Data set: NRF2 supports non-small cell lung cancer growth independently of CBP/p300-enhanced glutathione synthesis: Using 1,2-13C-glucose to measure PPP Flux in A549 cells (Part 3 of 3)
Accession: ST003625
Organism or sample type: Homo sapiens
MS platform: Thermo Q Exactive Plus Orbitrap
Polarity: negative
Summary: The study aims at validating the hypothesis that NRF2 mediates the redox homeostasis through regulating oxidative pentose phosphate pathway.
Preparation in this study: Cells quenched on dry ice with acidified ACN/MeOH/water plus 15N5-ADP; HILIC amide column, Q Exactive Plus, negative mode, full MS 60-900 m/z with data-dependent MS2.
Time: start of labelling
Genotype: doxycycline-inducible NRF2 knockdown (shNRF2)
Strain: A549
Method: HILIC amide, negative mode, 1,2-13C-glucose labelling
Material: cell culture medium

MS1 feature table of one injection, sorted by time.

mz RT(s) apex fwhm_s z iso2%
140.985 83 3.5e5 57 - -
228.160 83 1.5e5 14 - -
438.794 83 1.5e5 7 - -
62.003 83 1.4e5 4 - -
116.971 84 1.0e5 5 - -
339.200 84 8.6e4 26 - -
434.797 84 1.4e5 6 - -
249.013 84 7.8e4 10 - -
248.932 84 7.5e4 6 - -
146.907 85 1.7e5 6 - -
227.092 85 1.3e5 6 - -
119.016 86 1.0e6 6 - -
130.991 86 9.7e5 12 - -
248.846 86 5.4e5 7 - -
126.904 86 2.2e5 20 - -
248.986 86 8.3e5 92 - -
122.024 86 1.6e5 8 - -
145.086 86 1.2e5 11 - -
249.103 86 4.3e5 2 - -
72.992 86 4.0e5 17 - -
168.998 86 2.1e5 3 - -
127.000 87 9.5e5 2 - -
100.003 87 2.6e5 18 - -
95.980 87 9.7e4 13 - -
249.097 87 4.5e5 2 - -
285.271 87 8.0e4 11 - -
92.024 87 1.6e5 13 - -
249.002 88 9.0e4 3 - -
168.998 88 2.3e5 2 - -
200.023 88 8.8e4 8 - -
135.970 89 1.0e6 2 - -
157.086 89 2.7e5 31 - -
119.016 90 1.1e6 2 - -
349.251 90 5.8e5 10 1 -
168.998 90 2.7e5 3 - -
85.998 90 1.9e5 38 - -
223.019 90 1.3e5 20 - -
251.059 90 9.2e4 3 - -
127.000 90 9.8e5 6 1 -
248.948 90 9.0e4 11 - -
138.030 90 7.8e4 11 - -
111.080 90 1.2e5 11 - -
249.100 90 5.5e5 5 - -
562.874 90 1.0e5 10 - -
116.971 91 1.1e5 7 - -
130.049 91 8.5e4 6 - -
229.020 91 8.2e4 8 - -
434.251 91 1.3e5 4 - -
190.883 91 1.2e5 37 - -
119.016 91 9.8e5 2 - -
168.998 91 2.1e5 2 - -
371.255 91 1.8e5 14 - -
248.998 92 1.1e5 14 - -
248.944 92 8.3e4 3 - -
155.070 92 3.1e5 14 - -
248.847 92 5.4e5 11 - -
95.024 92 2.4e5 28 - -
210.025 93 1.7e5 7 - -
183.006 93 3.1e5 8 - -
61.971 93 1.5e5 4 - -
99.019 93 1.0e5 16 - -
137.023 93 9.7e4 4 - -
248.948 94 1.1e5 9 - -
248.962 94 7.5e5 67 - -
207.050 94 2.9e5 7 - -
127.000 94 1.0e6 2 - -
89.023 95 2.1e5 9 - -
60.031 95 1.4e5 3 - -
61.019 95 1.4e5 1 - -
185.003 95 1.2e5 7 - -
119.016 95 1.1e6 7 - -
109.039 95 4.2e5 19 - -
209.045 95 2.5e5 7 - -
127.000 95 9.8e5 5 - -
256.961 95 1.1e5 4 - -
255.196 95 7.8e4 33 - -
240.036 95 2.2e5 10 - -
267.047 95 1.9e5 16 - -
162.939 95 9.8e4 8 - -
147.029 96 2.3e5 8 - -
60.019 96 2.2e5 1 - -
129.018 96 1.6e5 11 - -
116.971 96 9.8e4 5 - -
75.007 96 4.2e5 10 - -
135.970 97 1.1e6 3 - -
249.096 97 3.5e5 2 - -
177.040 97 2.4e5 28 - -
111.019 97 2.2e5 6 - -
146.907 97 1.5e5 5 - -
240.028 97 9.0e4 15 - -
61.019 97 1.7e5 3 - -
117.018 97 1.9e5 27 - -
89.014 98 4.0e5 2 - -
144.040 98 8.0e4 4 - -
131.034 98 1.7e5 16 - -
156.000 98 2.4e5 22 - -
147.976 98 8.4e4 1 - -
99.007 98 8.4e4 2 - -
214.144 98 2.0e5 7 - -
132.037 99 1.0e6 3 - -
97.039 99 1.2e5 61 - -
249.002 99 7.5e4 6 - -
174.996 99 2.2e5 7 - -
390.847 99 1.4e5 16 - -
185.081 99 1.0e5 7 - -
173.045 99 8.8e4 7 - -
203.026 99 1.6e5 5 - -
241.108 99 1.1e5 7 - -
298.060 99 7.9e4 11 - -
339.327 99 7.4e4 18 - -
89.014 100 5.8e5 2 - -
328.071 100 1.2e5 5 - -
158.005 100 7.8e4 4 - -
117.927 100 4.3e5 9 - -
88.003 100 8.7e4 2 - -
222.058 100 7.4e4 12 - -
279.160 100 2.3e5 9 1 -
87.007 101 6.3e5 10 - -
270.073 101 3.2e5 6 - -
133.041 101 8.7e4 13 - -
89.014 101 6.2e5 8 - -
192.066 101 5.9e5 10 - -
172.021 101 2.4e5 7 - -
92.024 101 1.4e5 7 - -
302.055 101 1.3e5 12 - -
180.050 101 8.0e4 6 - -
249.101 101 5.5e5 4 - -
239.068 101 3.5e5 17 - -
248.842 101 2.8e5 1 - -
126.904 101 2.0e5 32 - -
62.003 101 1.7e5 5 - -
128.034 101 1.3e5 3 - -
90.026 101 3.7e5 16 - -
135.970 102 1.1e6 3 - -
101.023 102 8.8e5 6 - -
220.060 102 1.7e5 10 - -
193.069 102 8.1e4 10 - -
248.008 102 7.7e4 4 - -
383.881 102 4.4e5 36 - -
216.027 102 1.1e5 15 - -
144.066 102 7.8e4 7 - -
266.078 102 7.5e4 3 - -
72.016 102 3.2e5 16 - -
217.020 102 6.3e5 16 - -
95.980 102 9.4e4 6 - -
86.032 103 4.1e5 16 - -
102.026 103 1.2e5 6 - -
89.023 103 5.9e5 18 - -
249.096 103 2.8e5 2 - -
184.084 103 1.4e5 15 - -
138.030 103 8.5e4 10 - -
150.048 103 8.6e5 16 - -
115.030 103 1.5e5 6 - -
131.070 103 1.1e5 19 - -
370.916 103 7.4e4 17 - -
132.037 104 1.5e6 7 - -
88.011 104 1.1e6 16 - -
225.052 104 2.4e5 17 - -
119.025 104 1.9e5 14 - -
85.998 104 2.2e5 7 - -
398.124 104 8.2e4 27 - -
179.046 104 1.4e6 16 - -
119.016 104 1.1e6 7 - -
96.975 104 8.4e4 5 - -
257.054 105 1.2e6 14 - -
118.055 105 1.3e5 14 - -
255.047 105 1.1e5 8 - -
222.052 105 8.7e4 17 - -
249.099 105 5.5e5 10 - -
118.021 105 2.8e5 15 - -
113.023 105 2.5e5 16 - -
149.993 105 2.3e5 79 - -
176.038 105 1.4e5 6 - -
230.034 105 6.3e5 13 - -
135.970 105 1.1e6 4 - -
232.031 105 2.3e5 13 - -
89.020 105 1.2e5 17 - -
184.009 105 9.9e4 6 - -
235.072 106 9.3e4 9 - -
262.091 107 1.7e5 10 - -
156.990 107 9.4e5 69 - -
71.013 107 3.6e5 19 - -
192.883 108 1.2e5 35 - -
149.045 108 9.5e4 8 - -
92.024 108 1.3e5 19 - -
116.933 108 2.5e5 38 - -
211.097 108 1.1e5 7 - -
248.850 109 3.5e5 2 - -
248.998 109 9.9e4 3 - -
294.982 109 8.9e4 4 - -
132.037 109 1.3e6 2 - -
178.050 109 2.1e5 8 - -
120.019 109 9.2e4 3 - -
116.971 110 8.1e4 9 - -
249.003 110 7.6e4 4 - -
87.044 110 2.6e5 10 - -
115.030 110 1.5e5 6 - -
265.148 110 8.5e4 9 - -
339.200 110 8.3e4 23 - -
135.970 110 1.0e6 3 - -
